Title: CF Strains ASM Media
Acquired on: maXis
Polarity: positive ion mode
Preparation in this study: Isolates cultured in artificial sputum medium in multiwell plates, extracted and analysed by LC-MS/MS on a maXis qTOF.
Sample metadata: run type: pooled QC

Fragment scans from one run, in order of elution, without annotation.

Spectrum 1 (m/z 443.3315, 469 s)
(443.331 100)
(441.362 10)
(440.870 6)
(403.161 11)
(385.173 7)
(363.203 9)
(323.807 6)
(318.886 10)
(309.254 7)
(292.266 9)
(277.127 6)
(258.857 9)
(254.046 7)
(212.996 7)
(164.926 7)
(164.079 9)
(157.069 7)
(130.998 10)

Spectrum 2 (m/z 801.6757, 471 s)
(690.645 14)
(661.628 13)
(659.573 12)
(658.879 11)
(617.518 10)
(616.007 10)
(605.611 13)
(466.202 16)
(374.735 10)
(344.220 12)
(343.217 17)
(279.266 12)
(277.048 15)
(185.074 12)
(184.073 100)
(181.084 11)
(173.909 12)
(97.066 11)

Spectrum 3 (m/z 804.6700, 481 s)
(687.988 9)
(661.606 20)
(599.185 9)
(530.544 11)
(291.231 13)
(213.023 9)
(186.069 10)
(185.074 18)
(184.073 100)
(183.981 10)
(183.098 10)
(171.800 12)
(164.928 10)
(155.144 10)
(155.105 11)
(126.051 9)
(112.048 15)
(111.109 10)

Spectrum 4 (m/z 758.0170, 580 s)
(755.658 6)
(505.347 7)
(427.315 5)
(383.175 5)
(302.207 5)
(291.201 5)
(273.200 5)
(234.179 5)
(215.144 14)
(186.117 8)
(185.076 12)
(184.073 100)
(154.126 6)
(138.055 5)
(120.968 4)
(115.081 5)
(89.031 4)
(87.045 5)

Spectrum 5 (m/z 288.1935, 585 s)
(288.193 62)
(286.176 19)
(209.201 12)
(189.089 13)
(188.068 28)
(187.051 14)
(186.056 20)
(179.103 14)
(178.044 19)
(176.069 23)
(175.063 100)
(162.053 19)
(159.068 15)
(147.070 15)
(133.056 17)
(130.071 15)
(110.882 11)
(65.912 14)

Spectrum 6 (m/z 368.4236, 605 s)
(368.422 100)
(325.129 3)
(324.326 7)
(305.234 5)
(285.684 8)
(267.113 6)
(248.147 7)
(223.068 10)
(185.208 6)
(184.169 16)
(184.076 6)
(183.187 5)
(166.169 8)
(136.978 6)
(123.109 6)
(109.109 6)
(108.096 7)
(95.086 8)

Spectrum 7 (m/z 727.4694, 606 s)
(727.473 44)
(725.554 35)
(725.506 29)
(687.420 27)
(686.443 59)
(685.437 100)
(667.479 19)
(666.481 26)
(589.521 26)
(587.516 19)
(261.171 22)
(229.137 31)
(206.128 20)
(204.129 18)
(203.127 21)
(184.070 25)
(145.081 18)
(87.042 60)

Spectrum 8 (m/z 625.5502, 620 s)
(625.550 10)
(624.029 9)
(623.030 36)
(622.030 100)
(608.531 6)
(558.026 18)
(540.004 16)
(477.992 8)
(456.987 6)
(393.963 12)
(366.298 8)
(331.949 7)
(289.936 6)
(264.263 7)
(256.063 6)
(254.269 6)
(246.912 6)
(115.084 8)

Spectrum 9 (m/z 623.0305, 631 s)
(623.033 100)
(620.367 30)
(619.361 21)
(558.014 47)
(541.012 23)
(540.004 79)
(477.984 35)
(455.985 44)
(433.993 26)
(415.972 28)
(413.973 29)
(394.961 17)
(393.972 32)
(383.319 24)
(329.956 22)
(274.926 15)
(264.266 45)
(115.084 38)

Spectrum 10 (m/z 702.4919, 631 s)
(700.216 13)
(698.969 18)
(643.532 12)
(605.554 20)
(563.499 24)
(529.522 11)
(371.160 12)
(261.164 11)
(258.156 12)
(246.839 12)
(233.177 21)
(215.164 11)
(206.138 30)
(203.127 14)
(185.076 18)
(184.071 100)
(157.118 40)
(115.074 18)

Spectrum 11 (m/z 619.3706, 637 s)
(558.020 68)
(540.086 17)
(540.006 100)
(477.990 74)
(475.992 17)
(455.987 18)
(413.969 22)
(394.966 14)
(393.960 40)
(331.952 19)
(268.993 15)
(235.147 15)
(228.912 15)
(185.941 17)
(143.084 16)
(141.002 17)
(127.993 18)
(105.005 15)

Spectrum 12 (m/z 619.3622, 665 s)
(619.364 90)
(558.027 33)
(540.006 100)
(493.223 28)
(478.021 40)
(468.345 27)
(459.976 28)
(457.970 29)
(455.984 40)
(415.938 26)
(411.978 31)
(393.965 44)
(353.954 35)
(348.802 31)
(284.334 26)
(282.972 27)
(279.102 32)
(158.962 28)
